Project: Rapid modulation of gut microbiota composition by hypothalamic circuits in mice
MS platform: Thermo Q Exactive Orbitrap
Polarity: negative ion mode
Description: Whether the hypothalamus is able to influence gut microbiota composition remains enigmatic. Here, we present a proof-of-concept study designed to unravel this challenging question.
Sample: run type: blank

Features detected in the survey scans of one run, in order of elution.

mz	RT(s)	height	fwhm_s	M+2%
181.9480	148	2.6e4	26	-
120.9026	148	2.5e4	45	-
186.9192	148	2.4e4	23	-
276.9317	148	2.2e4	42	-
102.9578	151	2.2e5	110	-
315.8334	151	1.3e5	42	-
130.9312	151	1.3e5	126	-
190.9294	151	1.2e5	123	-
140.9872	151	1.2e5	16	-
265.8504	151	1.0e5	103	-
317.8303	151	8.9e4	58	-
179.9037	151	8.0e4	113	-
206.9224	151	7.2e4	61	-
170.8718	151	6.7e4	84	-
299.9189	151	6.1e4	120	-
110.0261	151	4.7e4	149	-
190.8594	151	4.4e4	68	-
260.8154	151	3.9e4	100	-
356.9416	151	3.8e4	65	-
263.9547	151	3.5e4	61	-
329.9226	151	3.5e4	100	-
168.9903	151	2.9e4	90	-
62.0013	151	2.1e4	48	-
204.9249	155	1.8e5	120	-
108.9032	155	1.6e5	120	-
208.9350	155	1.3e5	78	-
137.9191	155	1.2e5	120	-
221.8426	155	1.1e5	107	-
164.8404	155	1.1e5	78	-
223.9004	155	1.0e5	117	-
70.9461	155	8.1e4	120	-
152.8848	155	6.5e4	84	-
136.0528	155	6.4e4	113	-
332.9159	155	6.0e4	120	-
91.0184	155	3.3e4	29	-
208.9740	155	3.2e4	16	-
117.0571	155	3.1e4	23	-
140.0114	158	7.1e4	204	-
96.9230	158	5.1e4	113	-
166.0552	158	4.4e4	39	-
157.9322	158	2.5e4	42	-
276.9704	158	2.5e4	42	-
94.0164	158	2.3e4	52	-
191.0209	158	2.0e4	23	-
207.9882	158	1.9e4	16	-
207.8374	161	5.6e4	120	-
328.9879	161	3.1e4	100	-
128.8792	161	2.9e4	45	-
167.0108	161	2.1e4	23	-
216.8769	164	8.5e4	29	-
144.9270	164	3.6e4	55	-
131.0110	164	2.6e4	39	-
148.0528	164	2.4e4	58	-
291.0872	168	2.5e5	13	-
197.0454	168	2.5e5	16	-
185.9946	168	2.3e5	16	-
164.0134	168	2.1e5	13	-
194.0053	168	1.9e5	16	-
202.0371	168	1.9e5	16	-
233.9747	168	1.7e5	13	-
172.0239	168	1.7e5	13	-
235.0010	168	1.3e5	16	-
207.9825	168	1.2e5	13	-
191.0320	168	1.1e5	13	-
112.9911	168	1.1e5	68	-
140.9874	168	9.9e4	26	-
187.9917	168	8.1e4	13	-
304.0043	168	5.7e4	16	-
224.8276	168	4.9e4	32	-
229.0130	168	4.7e4	139	-
201.9684	168	4.6e4	13	-
150.0019	168	4.2e4	94	-
249.9661	168	3.4e4	16	-
129.0318	168	3.3e4	103	-
346.9785	168	2.6e4	16	-
165.0428	168	2.4e4	32	-
190.0268	168	2.1e4	74	-
90.9815	171	1.5e5	49	-
210.9320	171	7.0e4	58	-
134.0539	171	4.2e4	16	-
228.9001	171	3.5e4	65	-
122.0373	171	2.7e4	48	-
134.9770	171	2.3e4	26	-
106.0422	174	1.1e5	16	-
165.0237	174	6.6e4	13	-
193.8550	174	5.7e4	81	-
172.9587	174	5.0e4	84	-
166.0268	174	3.9e4	117	-
228.9039	174	3.8e4	107	-
175.0262	174	3.7e4	74	-
154.9327	174	3.2e4	153	-
200.9507	174	3.2e4	19	-
121.0420	174	2.6e4	58	-
110.0372	174	2.2e4	29	-
195.9542	177	1.1e5	10	-
136.9925	177	1.1e5	19	-
161.8434	177	1.0e5	110	-
137.9878	177	3.4e4	84	-
115.0414	177	3.2e4	52	-
208.9741	177	2.7e4	26	-
99.0095	177	2.4e4	16	-
249.0155	177	2.4e4	32	-
91.0281	180	1.3e5	23	-
253.8266	180	9.8e4	100	-
256.8218	180	9.7e4	123	-
180.9008	180	7.7e4	39	-
183.0571	180	5.6e4	19	-
146.0470	180	5.5e4	13	-
166.8363	180	4.6e4	26	-
262.8828	180	3.9e4	100	-
126.8822	180	3.4e4	29	-
99.9630	180	3.3e4	29	-
273.8906	180	3.2e4	23	-
240.9107	180	2.7e4	23	-
183.0113	180	2.6e4	42	-
215.8772	184	1.4e5	84	-
163.8406	184	5.4e4	110	-
136.8956	184	2.6e4	26	-
142.9973	184	2.2e4	29	-
229.0388	187	1.1e5	13	-
289.9019	187	5.6e4	29	-
146.9290	187	3.6e4	172	-
209.9198	187	3.6e4	39	-
232.8538	187	2.7e4	26	-
179.0216	187	2.4e4	26	-
166.0552	187	2.3e4	19	-
174.9650	187	2.3e4	23	-
91.0273	193	1.4e5	19	-
140.9873	193	1.3e5	16	-
192.9296	193	5.3e4	87	-
229.9375	193	4.6e4	74	-
305.8760	193	3.0e4	13	-
152.0112	193	2.8e4	36	-
200.9555	193	2.3e4	71	-
218.8766	197	1.7e5	39	-
133.0154	197	1.5e5	133	-
315.8333	197	1.2e5	39	-
158.8477	197	7.9e4	116	-
197.8904	197	4.5e4	65	-
229.9013	197	3.3e4	61	-
202.9073	197	2.6e4	23	-
193.0875	197	1.7e4	29	-
202.9464	200	3.1e4	13	-
155.9950	200	2.4e4	23	-
137.0005	203	7.1e4	49	-
146.9609	203	7.0e4	23	-
401.8986	203	6.0e4	36	-
182.9248	203	4.7e4	32	-
286.8835	203	3.7e4	26	-
123.9357	203	3.2e4	113	-
62.0012	203	2.9e4	36	-
316.9214	206	2.3e5	19	-
247.9174	206	2.0e5	32	-
175.9821	206	1.9e5	246	-
164.9390	206	1.4e5	26	-
213.8845	206	1.3e5	10	-
332.8951	206	1.1e5	29	-
147.9643	206	9.2e4	237	-
186.8983	206	9.0e4	23	-
284.8380	206	8.5e4	16	-
262.9374	206	6.4e4	78	-
359.9348	206	5.6e4	42	-
222.8305	206	5.3e4	26	-
338.9314	206	5.2e4	39	-
417.8732	206	5.1e4	32	-
61.9751	206	4.5e4	29	-
241.9735	206	4.1e4	36	-
182.9726	206	4.1e4	114	-
263.8911	206	3.7e4	26	-
247.8928	210	2.1e5	19	-
279.9605	210	1.5e5	36	-
195.9067	210	1.4e5	16	-
107.9951	210	1.3e5	19	-
162.9151	210	1.3e5	19	-
62.9853	210	1.3e5	19	-
309.8603	210	1.2e5	13	-
212.8855	210	1.1e5	19	-
187.9807	210	1.1e5	10	-
265.9118	210	1.0e5	19	-
161.8861	210	9.0e4	13	-
122.8956	210	8.6e4	23	-
168.8882	210	8.0e4	19	-
249.8915	210	7.0e4	19	-
225.8709	210	6.8e4	13	-
159.9203	210	5.6e4	19	-
159.9664	210	5.4e4	36	-
91.0131	210	4.7e4	45	-
246.8953	210	4.5e4	19	-
200.9878	210	4.2e4	16	-
125.9824	210	3.9e4	16	-
226.9094	210	3.5e4	42	-
142.9251	210	3.3e4	107	-
246.9817	210	2.9e4	26	-
263.9458	210	2.8e4	26	-
194.8563	213	2.4e5	23	-
159.8880	213	2.3e5	13	-
196.8536	213	2.0e5	23	-
201.9841	213	2.0e5	23	-
186.9068	213	2.0e5	16	-
209.0423	213	1.2e5	13	-
